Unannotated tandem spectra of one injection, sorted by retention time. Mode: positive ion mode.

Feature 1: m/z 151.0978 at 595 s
STRONG [>50%]: [151.0976; 111.0794]
MEDIUM [15-50%]: [110.0715; 124.0870; 109.0764]
WEAK [<15%]: [67.0297; 134.0712; 68.0500; 69.0453; 83.0609; 84.0561; 68.0330; 135.0918; 82.0657; 122.0714; 97.0765; 95.0608; 123.0917; 56.0502; 107.0607; 93.0451; 81.0452; 94.0655; 70.0658; 112.0828; 59.0612; 58.0658; 108.0560; 85.0767; 133.0753; 68.0270; 96.0811; 111.0557]

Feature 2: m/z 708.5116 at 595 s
STRONG [>50%]: [495.2655; 496.2689; 439.2028]
MEDIUM [15-50%]: [440.2065; 497.2721]
WEAK [<15%]: [383.1406; 551.3277; 552.3312; 384.1438; 57.0706; 441.2104; 553.3361]

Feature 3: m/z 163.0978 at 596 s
STRONG [>50%]: [163.0978; 122.0715; 54.0346; 81.0453; 136.0870]
MEDIUM [15-50%]: [113.9639]
WEAK [<15%]: [95.0608; 121.0762; 123.0790; 121.0636; 146.0711; 97.0763; 140.0818; 82.0531; 80.0374; 131.9746; 72.9378; 120.0559; 137.0914; 83.0609; 68.0501; 56.0502; 107.0608; 109.0764; 110.0716; 55.0379; 123.0920; 105.0451]

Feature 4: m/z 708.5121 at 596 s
STRONG [>50%]: [495.2658; 496.2693; 439.2032]
MEDIUM [15-50%]: [440.2065; 497.2723; 383.1404]
WEAK [<15%]: [441.2098; 551.3290; 552.3328; 57.0706; 384.1434; 498.2768; 553.3347; 442.2117; 385.1456]

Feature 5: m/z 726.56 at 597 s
STRONG [>50%]: [726.5568]
WEAK [<15%]: [553.4087; 441.2795; 554.4103; 89.0603; 442.2870]

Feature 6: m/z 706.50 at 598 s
STRONG [>50%]: [495.2656; 439.2032]
MEDIUM [15-50%]: [496.2692]
WEAK [<15%]: [551.3287; 383.1399; 440.2066; 57.0706; 552.3332]

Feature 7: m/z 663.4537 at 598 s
STRONG [>50%]: [439.2031; 495.2656]
MEDIUM [15-50%]: [383.1404; 496.2691; 440.2061]
WEAK [<15%]: [57.0706; 327.0769; 384.1437; 551.3295; 307.1096]

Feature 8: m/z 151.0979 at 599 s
STRONG [>50%]: [151.0976; 111.0794]
MEDIUM [15-50%]: [110.0715; 124.0869; 109.0763]
WEAK [<15%]: [68.0500; 134.0712; 67.0296; 69.0453; 83.0608; 84.0561; 68.0330; 82.0656; 135.0917; 95.0606; 97.0764; 122.0714; 107.0605; 123.0917; 56.0502; 93.0451; 94.0655; 58.0658; 70.0658; 112.0828; 59.0610; 81.0453; 85.0764; 108.0561; 96.0812; 133.0761]

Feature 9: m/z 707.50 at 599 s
STRONG [>50%]: [495.2652; 439.2027]
MEDIUM [15-50%]: [496.2689; 440.2063]
WEAK [<15%]: [383.1406; 551.3281; 57.0706; 64.0318; 552.3303; 497.2735; 384.1438]

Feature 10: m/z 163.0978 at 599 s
STRONG [>50%]: [163.0976; 122.0714; 54.0345; 81.0452; 136.0869]
MEDIUM [15-50%]: [113.9638]
WEAK [<15%]: [95.0607; 123.0804; 121.0635; 121.0762; 146.0713; 140.0818; 97.0764; 72.9376; 82.0530; 131.9740; 120.0558; 80.0374; 83.0608; 137.0907; 68.0500; 123.0920; 107.0606; 55.0379; 110.0718; 109.0761; 56.0502; 82.0485; 80.0500; 135.0660; 147.0910]

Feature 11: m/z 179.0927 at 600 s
STRONG [>50%]: [137.0821]
MEDIUM [15-50%]: [56.0138; 97.0400; 95.0607; 179.0926; 136.0869; 138.1023]
WEAK [<15%]: [110.0714; 162.1026; 97.0763; 68.0501; 161.0821; 112.0871; 111.0916; 83.0608; 96.0562; 120.0558; 137.1068; 109.0762; 138.0864; 139.0977; 121.0766; 122.0714; 70.0660; 124.0871; 111.0794; 139.1099; 155.9742; 134.9560; 56.0504; 82.0659; 152.1180; 135.0920; 58.0660; 94.0657; 123.0918]

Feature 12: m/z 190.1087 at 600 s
STRONG [>50%]: [149.0820; 148.0867; 107.0607; 190.1077]
MEDIUM [15-50%]: [150.0899; 80.0500; 67.0297; 163.0977; 122.0716; 173.0818; 108.0561; 110.0717]
WEAK [<15%]: [66.0345; 81.0452; 111.0792; 147.0668; 133.1013; 95.0860; 109.0762; 119.0860; 135.1169; 124.0872; 95.0607; 108.0639; 150.1025; 174.1026; 132.0555; 147.1170; 83.0609; 68.0501; 56.0502; 107.0857; 134.0710; 98.0715; 162.1027; 121.0764]

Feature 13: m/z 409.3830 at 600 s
STRONG [>50%]: [95.0859; 109.1013; 137.1325]
MEDIUM [15-50%]: [81.0704; 121.1011; 149.1327; 135.1163; 123.1171; 107.0859; 69.0704; 203.1794; 147.1167; 231.2111; 111.1170; 308.8074; 189.1638]
WEAK [<15%]: [133.1016; 205.1945; 163.1483; 83.0861; 259.2419; 314.8184; 191.1794; 217.1951; 161.1326; 175.1475; 271.2420; 177.1638; 119.0857; 57.0705; 97.1016; 409.3825; 93.0703; 245.2268; 336.8017; 226.8930]

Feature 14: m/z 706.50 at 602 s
STRONG [>50%]: [495.2659; 439.2029]
MEDIUM [15-50%]: [496.2693]
WEAK [<15%]: [551.3282; 383.1403; 440.2066; 57.0706; 552.3331]

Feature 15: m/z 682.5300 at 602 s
STRONG [>50%]: [682.5299]
WEAK [<15%]: [397.2566; 311.2950; 509.3798; 89.0601]

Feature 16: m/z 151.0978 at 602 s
STRONG [>50%]: [151.0977; 111.0794; 110.0716]
MEDIUM [15-50%]: [124.0871; 109.0764]
WEAK [<15%]: [67.0297; 69.0453; 134.0712; 68.0501; 83.0609; 84.0561; 68.0330; 122.0716; 97.0765; 135.0917; 82.0656; 95.0607; 93.0451; 56.0502; 81.0454; 112.0827; 123.0917; 107.0608; 70.0656; 58.0659; 94.0653; 108.0561; 59.0612; 85.0766; 111.0555; 68.0268; 133.0761]

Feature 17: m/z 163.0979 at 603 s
STRONG [>50%]: [163.0978; 122.0715; 54.0346; 81.0453; 136.0870]
MEDIUM [15-50%]: [113.9640]
WEAK [<15%]: [95.0609; 121.0763; 123.0805; 121.0642; 64.0341; 131.9744; 72.9378; 146.0713; 97.0764; 80.0375; 82.0531; 140.0819; 68.0500; 109.0764; 83.0611; 110.0718; 55.0379; 120.0559; 107.0608; 123.0920; 137.0905; 98.0718; 56.0502; 119.0607; 82.0485; 112.9671; 80.0501; 108.0562]

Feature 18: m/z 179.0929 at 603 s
STRONG [>50%]: [137.0821]
MEDIUM [15-50%]: [56.0138; 95.0608; 97.0400; 179.0928; 136.0870]
WEAK [<15%]: [138.1026; 110.0716; 162.1025; 97.0764; 68.0502; 161.0820; 137.1069; 112.0873; 120.0556; 111.0922; 139.0979; 122.0713; 109.0762; 56.0501; 96.0559; 138.0856; 121.0761; 83.0608; 134.9561; 70.0656; 134.0713; 96.0808; 124.0871; 58.0657; 155.9745; 69.0452; 135.0915; 138.0663; 151.0975; 98.0716]

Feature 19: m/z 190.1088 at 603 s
STRONG [>50%]: [149.0820; 148.0868; 190.1080; 107.0606]
MEDIUM [15-50%]: [150.0902; 80.0500; 67.0296; 173.0819; 163.0976; 108.0556; 122.0713; 66.0345]
WEAK [<15%]: [110.0714; 109.0766; 147.0657; 95.0602; 124.0866; 108.0638; 68.0498; 81.0450; 83.0606; 167.0056; 107.0855; 97.0759; 150.1019; 133.1008; 95.0856; 136.0865; 109.0395; 132.0549; 162.1022; 123.0666; 134.0713; 174.1021; 119.0851; 111.0791]

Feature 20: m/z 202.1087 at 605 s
STRONG [>50%]: [161.0820]
WEAK [<15%]: [120.0557; 202.1083; 162.0876; 93.0449; 179.0928; 79.0296; 134.0714; 114.9564; 121.0638; 102.0916; 119.0604; 95.0606; 68.0501; 175.0973]

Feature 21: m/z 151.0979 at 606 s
STRONG [>50%]: [151.0976; 111.0794; 110.0716]
MEDIUM [15-50%]: [109.0763; 124.0870]
WEAK [<15%]: [67.0297; 134.0712; 68.0501; 69.0453; 83.0608; 84.0560; 68.0330; 135.0917; 82.0656; 95.0607; 97.0763; 122.0715; 123.0918; 107.0606; 56.0502; 81.0453; 93.0451; 70.0657; 58.0658; 94.0655; 59.0610; 85.0764; 112.0828; 133.0760; 108.0559; 96.0811]

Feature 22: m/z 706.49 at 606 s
STRONG [>50%]: [495.2655; 439.2029]
MEDIUM [15-50%]: [496.2682]
WEAK [<15%]: [551.3261; 383.1410; 440.2072; 57.0706]

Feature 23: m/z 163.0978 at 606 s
STRONG [>50%]: [163.0977; 122.0714; 54.0345; 81.0452; 136.0869]
MEDIUM [15-50%]: [113.9639]
WEAK [<15%]: [95.0607; 123.0789; 121.0635; 121.0761; 80.0374; 97.0764; 140.0818; 146.0711; 72.9377; 82.0530; 64.0300; 131.9743; 137.0907; 120.0556; 123.0918; 56.0502; 110.0715; 68.0500; 109.0763; 83.0609; 107.0605; 112.9671; 98.0715; 55.0379]

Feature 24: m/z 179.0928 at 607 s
STRONG [>50%]: [137.0821]
MEDIUM [15-50%]: [56.0138; 95.0607; 97.0400; 179.0926]
WEAK [<15%]: [136.0868; 138.1022; 162.1022; 110.0715; 112.0873; 161.0820; 137.1072; 97.0763; 68.0500; 120.0558; 138.0858; 121.0760; 96.0561; 122.0715; 111.0917; 134.9562; 56.0500; 109.0761; 138.0658; 69.0453; 139.0975; 83.0609; 134.0710; 58.0657; 155.9745; 96.0813]

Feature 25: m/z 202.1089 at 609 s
STRONG [>50%]: [161.0822]
MEDIUM [15-50%]: [202.1088; 120.0558]
WEAK [<15%]: [162.0887; 179.0928; 93.0452; 79.0296; 134.0715; 121.0640; 175.0976; 114.9565; 119.0608; 102.0917; 95.0609; 68.0501]

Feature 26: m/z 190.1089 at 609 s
STRONG [>50%]: [149.0820; 148.0868; 190.1080]
MEDIUM [15-50%]: [107.0608; 150.0902; 67.0297; 80.0500; 163.0978; 108.0563; 173.0819; 122.0716; 66.0345]
WEAK [<15%]: [110.0717; 147.0664; 124.0873; 95.0608; 109.0764; 136.0867; 111.0789; 81.0449; 121.0758; 133.1005; 132.0552; 95.0855; 83.0606; 68.0497; 123.0658; 172.0864; 167.0062; 135.1164; 121.1008; 134.0710; 137.0821; 84.0556; 108.0634; 162.1023]

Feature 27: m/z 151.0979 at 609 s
STRONG [>50%]: [151.0977; 111.0794]
MEDIUM [15-50%]: [110.0716; 124.0870; 109.0765]
WEAK [<15%]: [68.0501; 134.0713; 67.0297; 69.0453; 83.0609; 84.0561; 68.0331; 135.0916; 82.0655; 97.0763; 95.0608; 122.0713; 56.0501; 123.0917; 58.0658; 112.0827; 93.0451; 107.0607; 94.0656; 70.0658; 81.0453; 85.0765; 59.0611; 108.0562; 96.0812; 133.0762]

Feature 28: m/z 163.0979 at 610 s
STRONG [>50%]: [163.0977; 122.0715; 54.0346; 81.0452; 136.0869]
MEDIUM [15-50%]: [113.9639]
WEAK [<15%]: [95.0608; 140.0817; 121.0639; 123.0791; 121.0762; 64.0338; 97.0762; 80.0374; 82.0531; 131.9743; 72.9378; 146.0710; 56.0502; 68.0501; 120.0558; 83.0609; 112.9670; 82.0485; 137.0913; 55.0379]

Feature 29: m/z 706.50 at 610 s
STRONG [>50%]: [495.2654; 439.2028]
MEDIUM [15-50%]: [706.5084; 496.2691]
WEAK [<15%]: [383.1400; 551.3268; 57.0705; 440.2065]

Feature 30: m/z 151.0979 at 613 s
STRONG [>50%]: [151.0977; 111.0795]
MEDIUM [15-50%]: [110.0716; 109.0763; 124.0870]
WEAK [<15%]: [68.0501; 134.0713; 69.0454; 67.0297; 83.0608; 84.0561; 135.0918; 82.0656; 123.0917; 95.0607; 97.0764; 122.0715; 68.0332; 56.0501; 107.0608; 112.0825; 93.0453; 94.0656; 59.0610; 70.0657; 58.0658; 81.0453; 85.0765; 108.0562]

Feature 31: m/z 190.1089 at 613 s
STRONG [>50%]: [149.0819; 190.1080; 148.0869; 107.0607]
MEDIUM [15-50%]: [150.0903; 80.0500; 67.0297; 173.0819; 163.0979; 122.0713; 108.0559]
WEAK [<15%]: [110.0715; 66.0344; 109.0763; 111.0791; 147.0666; 133.1013; 136.0867; 95.0858; 124.0868; 68.0499; 167.0059; 81.0451; 135.1168; 95.0608; 108.0634; 150.1017; 134.0716; 121.0760; 123.0668; 107.0859; 83.0607; 146.0712; 105.0703; 109.1016; 162.1025]

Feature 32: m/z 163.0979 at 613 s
STRONG [>50%]: [163.0977; 122.0714; 54.0345; 81.0452; 136.0869]
MEDIUM [15-50%]: [113.9638]
WEAK [<15%]: [95.0608; 121.0761; 121.0635; 123.0790; 140.0817; 72.9377; 131.9743; 97.0763; 82.0530; 146.0711; 80.0374; 64.0321; 137.0910; 107.0605; 120.0556; 68.0500; 110.0715; 83.0609; 55.0379; 123.0920; 82.0485; 56.0502; 112.9669; 109.0763]

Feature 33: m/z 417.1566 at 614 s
STRONG [>50%]: [417.1567]
MEDIUM [15-50%]: [98.0969]
WEAK [<15%]: [182.1539; 151.0755; 311.2959; 236.0090; 233.1428; 305.9882]

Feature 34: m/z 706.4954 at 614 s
STRONG [>50%]: [495.2655; 439.2028]
MEDIUM [15-50%]: [496.2698]
WEAK [<15%]: [383.1407; 440.2058; 551.3287; 57.0706; 269.2464; 552.3289]

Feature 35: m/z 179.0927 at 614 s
STRONG [>50%]: [137.0820; 56.0138]
MEDIUM [15-50%]: [97.0399; 95.0607; 179.0926; 136.0868; 138.1022]
WEAK [<15%]: [110.0716; 63.8923; 162.1022; 97.0763; 112.0872; 111.0917; 68.0501; 121.0761; 161.0819; 122.0713; 96.0558; 56.0500; 120.0556; 137.1050; 139.0974; 109.0765; 138.0860; 134.9558; 70.0656; 155.9743; 69.0452; 139.1096; 83.0607; 138.0662; 58.0656; 150.9507; 124.0867; 163.0979; 111.0795]

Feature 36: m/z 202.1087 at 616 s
STRONG [>50%]: [161.0821]
MEDIUM [15-50%]: [202.1086]
WEAK [<15%]: [120.0558; 162.0885; 134.0714; 179.0924; 93.0452; 175.0976; 121.0641; 114.9563; 79.0296; 119.0604; 95.0608; 102.0916; 68.0501]

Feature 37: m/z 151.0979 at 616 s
STRONG [>50%]: [151.0977; 111.0794]
MEDIUM [15-50%]: [110.0716; 109.0764; 124.0871]
WEAK [<15%]: [67.0297; 68.0501; 134.0712; 69.0453; 68.0330; 83.0608; 84.0561; 110.0835; 135.0917; 82.0656; 97.0763; 95.0608; 122.0714; 112.0828; 123.0916; 107.0605; 56.0501; 93.0451; 70.0656; 94.0651; 81.0451; 108.0560; 58.0658; 59.0611; 68.0268; 133.0759; 85.0766]

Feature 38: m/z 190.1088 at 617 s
STRONG [>50%]: [149.0819; 190.1077; 148.0867]
MEDIUM [15-50%]: [107.0606; 150.0901; 163.0975; 80.0499; 122.0714; 67.0296; 173.0821; 108.0562]
WEAK [<15%]: [110.0717; 66.0345; 81.0453; 109.0760; 111.0795; 124.0870; 147.0663; 95.0603; 133.1008; 81.0699; 150.1015; 146.0706; 123.0659; 167.0053; 121.0755; 174.1020; 132.0550; 120.0551; 95.0854; 136.0861; 68.0498; 172.0860; 119.0852; 109.0394; 121.1007]

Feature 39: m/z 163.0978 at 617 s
STRONG [>50%]: [163.0977; 122.0714; 54.0346; 81.0452; 136.0869]
MEDIUM [15-50%]: [113.9639]
WEAK [<15%]: [95.0609; 123.0802; 72.9377; 121.0638; 146.0711; 131.9743; 140.0820; 121.0763; 82.0531; 97.0764; 80.0374; 64.0329; 83.0607; 112.9671; 68.0501; 120.0556; 55.0380; 107.0607; 137.0905; 90.9483; 122.0473; 64.0367; 110.0718; 109.0762; 123.0920; 108.0558; 105.0450]

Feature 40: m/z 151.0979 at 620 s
STRONG [>50%]: [151.0975; 111.0793]
MEDIUM [15-50%]: [110.0715; 124.0869; 109.0763]
WEAK [<15%]: [68.0500; 134.0711; 67.0296; 69.0453; 83.0608; 84.0560; 82.0655; 68.0330; 135.0916; 97.0763; 95.0606; 122.0715; 107.0605; 123.0915; 81.0451; 56.0501; 70.0657; 93.0451; 58.0658; 112.0826; 59.0609; 94.0656; 85.0765; 108.0558; 133.0757; 68.0268; 98.0718]

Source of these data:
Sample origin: Euphorbiaceae
Instrument: Q-Exactive Plus
Preparation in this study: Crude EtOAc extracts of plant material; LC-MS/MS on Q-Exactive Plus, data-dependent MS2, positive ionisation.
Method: Q-Exactive Plus, ddMS2, positive mode
Extract: ethyl acetate
Setting: New Caledonia
Material: plant crude extract
Data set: New Caledonian Euphorbiaceae part2
